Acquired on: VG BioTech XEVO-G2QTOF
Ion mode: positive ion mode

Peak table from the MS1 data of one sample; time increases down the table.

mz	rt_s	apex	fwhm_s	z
284.910	774	4.1e2	1	-
174.955	775	6.1e2	2	-
144.985	775	5.7e2	4	-
131.930	775	5.0e2	2	-
114.973	775	4.8e2	3	-
127.966	775	4.7e2	2	-
99.015	775	3.7e2	1	-
138.993	775	7.7e2	3	-
270.888	775	7.2e2	3	-
142.964	775	7.2e2	1	-
370.832	775	4.4e2	1	-
453.791	775	3.5e2	1	-
293.851	775	3.3e2	1	-
88.509	775	5.7e2	1	-
159.983	775	4.7e2	1	-
255.917	775	5.5e2	1	-
168.000	775	5.2e2	1	-
280.917	775	6.4e2	3	-
124.957	775	4.0e2	1	-
142.956	775	3.4e2	1	-
249.912	775	3.4e2	2	-
201.009	775	5.2e2	2	-
260.888	775	4.0e2	1	-
166.986	775	3.9e2	2	-
233.397	775	4.0e2	1	-
313.815	776	5.6e2	1	-
139.470	776	4.3e2	3	-
203.971	776	3.9e2	2	-
183.963	776	3.4e2	1	-
284.913	776	8.1e2	2	-
255.915	776	7.6e2	1	-
425.763	776	5.5e2	2	1
396.741	776	4.6e2	1	-
167.984	776	4.6e2	6	-
259.891	776	8.2e2	2	-
89.496	776	4.8e2	1	-
429.741	776	3.9e2	1	-
251.916	776	3.6e2	1	-
197.934	776	6.9e2	3	-
458.734	776	4.8e2	2	-
217.861	776	4.0e2	3	-
252.923	776	4.3e2	2	-
245.855	776	3.8e2	2	-
230.894	776	4.6e2	2	-
140.997	776	4.9e2	4	-
420.791	776	3.4e2	3	-
284.910	777	6.0e2	1	-
184.963	777	7.5e2	6	-
124.956	777	4.5e2	2	-
301.887	777	5.4e2	1	-
212.882	777	4.5e2	3	-
140.953	777	3.5e2	1	-
112.520	777	4.9e2	2	-
256.894	777	6.6e2	3	-
304.896	777	6.1e2	1	-
358.810	777	5.0e2	3	-
111.969	777	3.7e2	1	-
287.883	777	3.7e2	1	-
270.886	777	7.9e2	4	-
90.505	777	7.3e2	2	-
153.962	777	4.6e2	1	-
256.920	777	3.8e2	1	-
197.992	777	3.6e2	1	-
135.993	777	3.4e2	1	-
301.892	777	4.8e2	1	-
155.994	777	4.8e2	2	-
160.962	777	4.7e2	1	-
88.509	777	4.3e2	2	-
300.893	777	3.4e2	2	-
131.973	777	4.3e2	1	-
111.970	778	4.0e2	1	-
315.886	778	3.4e2	2	-
494.818	778	5.8e2	1	-
286.886	778	5.0e2	1	-
129.952	778	3.4e2	1	-
172.997	778	4.6e2	2	-
97.961	778	4.1e2	1	-
156.992	778	3.8e2	2	-
99.013	778	3.6e2	1	-
158.004	778	6.3e2	6	-
114.969	778	5.9e2	2	-
276.897	778	4.3e2	1	-
266.888	778	3.8e2	1	-
127.970	778	4.9e2	5	-
200.991	778	4.3e2	2	-
270.891	778	6.6e2	4	-
88.510	778	5.0e2	4	-
227.984	778	4.5e2	3	-
160.966	778	5.5e2	4	-
125.965	778	4.4e2	6	-
201.012	778	3.8e2	3	-
145.956	778	3.8e2	2	-
138.996	779	6.0e2	4	-
301.887	779	7.1e2	3	-
208.421	779	6.8e2	5	-
146.973	779	5.8e2	2	-
299.914	779	5.2e2	3	-
223.986	779	5.1e2	2	-
170.978	779	4.7e2	4	-
145.985	779	4.1e2	3	-
358.815	779	3.7e2	2	-
112.521	779	4.1e2	3	-
228.936	779	3.4e2	3	-
94.967	779	3.4e2	2	-
108.962	780	6.2e2	3	-
127.967	780	5.5e2	4	-
168.484	780	5.4e2	2	-
180.990	780	8.0e2	9	-
471.794	780	4.2e2	2	-
294.856	780	3.6e2	2	-
299.892	780	3.3e2	2	-
90.009	780	6.6e2	2	-
125.963	780	3.4e2	3	-
111.970	781	5.8e2	3	-
262.856	781	5.0e2	4	-
172.995	781	5.0e2	1	-
144.988	781	3.7e2	1	-
148.473	781	7.3e2	6	-
184.961	781	7.8e2	7	-
172.999	781	3.8e2	1	-
260.872	781	5.5e2	3	-
89.940	781	4.5e2	1	-
68.994	781	5.4e2	1	-
140.997	781	4.8e2	4	-
126.957	781	7.5e2	5	-
301.891	781	5.9e2	2	-
263.864	781	4.1e2	1	-
242.890	781	5.3e2	2	-
206.935	781	4.0e2	3	-
184.959	781	6.9e2	1	-
227.982	781	4.4e2	1	-
129.954	782	3.6e2	1	-
451.789	782	3.4e2	1	-
140.994	782	5.0e2	1	-
90.504	782	4.9e2	1	-
145.955	782	4.5e2	1	-
152.996	782	3.9e2	2	-
262.859	782	6.6e2	5	-
276.895	782	6.6e2	1	-
270.886	782	5.4e2	2	-
91.505	782	3.5e2	2	-
282.910	782	5.6e2	1	-
228.934	782	4.4e2	3	-
114.965	782	7.9e2	1	-
90.007	782	5.5e2	1	-
266.886	782	4.0e2	1	-
178.992	782	4.7e2	1	-
138.481	782	3.4e2	2	-
281.387	783	6.0e2	1	-
276.901	783	5.9e2	1	-
270.889	783	5.4e2	2	-
88.511	783	4.9e2	1	-
242.888	783	4.5e2	1	-
512.826	783	3.7e2	1	-
236.935	783	3.5e2	1	-
253.908	783	3.4e2	1	-
145.985	783	3.4e2	1	-
246.863	783	6.8e2	5	-
138.997	783	3.8e2	2	-
89.939	783	3.6e2	1	-
127.971	783	3.7e2	1	-
184.967	783	8.0e2	1	-
135.948	783	3.6e2	0	-
262.861	784	6.6e2	0	-
155.994	784	3.4e2	1	-
115.965	784	4.7e2	1	-
276.895	784	7.4e2	3	-
160.964	784	5.0e2	1	-
129.956	784	3.8e2	1	-
208.419	784	5.4e2	2	-
301.889	784	4.2e2	1	-
90.508	784	6.2e2	2	-
126.975	784	5.8e2	1	-
273.896	784	3.4e2	1	-
170.000	784	3.4e2	1	-
184.961	784	6.1e2	2	-
256.891	784	3.9e2	1	-
155.004	785	3.6e2	1	-
186.982	785	6.0e2	1	-
163.942	785	6.1e2	1	-
141.982	785	4.3e2	1	-
259.892	785	3.6e2	2	-
260.870	785	3.9e2	1	-
200.988	785	3.6e2	1	-
242.885	785	3.5e2	1	-
266.888	786	3.4e2	0	-
128.969	786	5.1e2	1	-
125.966	786	3.6e2	2	-
148.977	786	3.6e2	1	-
201.010	786	4.4e2	2	-
114.963	786	4.4e2	1	-
263.864	787	5.8e2	1	-
182.962	787	8.0e2	1	-
137.965	787	3.6e2	3	-
408.792	787	7.3e2	1	-
236.939	787	3.8e2	1	-
471.801	787	3.7e2	1	-
131.930	787	3.4e2	1	-
494.804	787	3.7e2	1	-
178.993	787	3.4e2	2	-
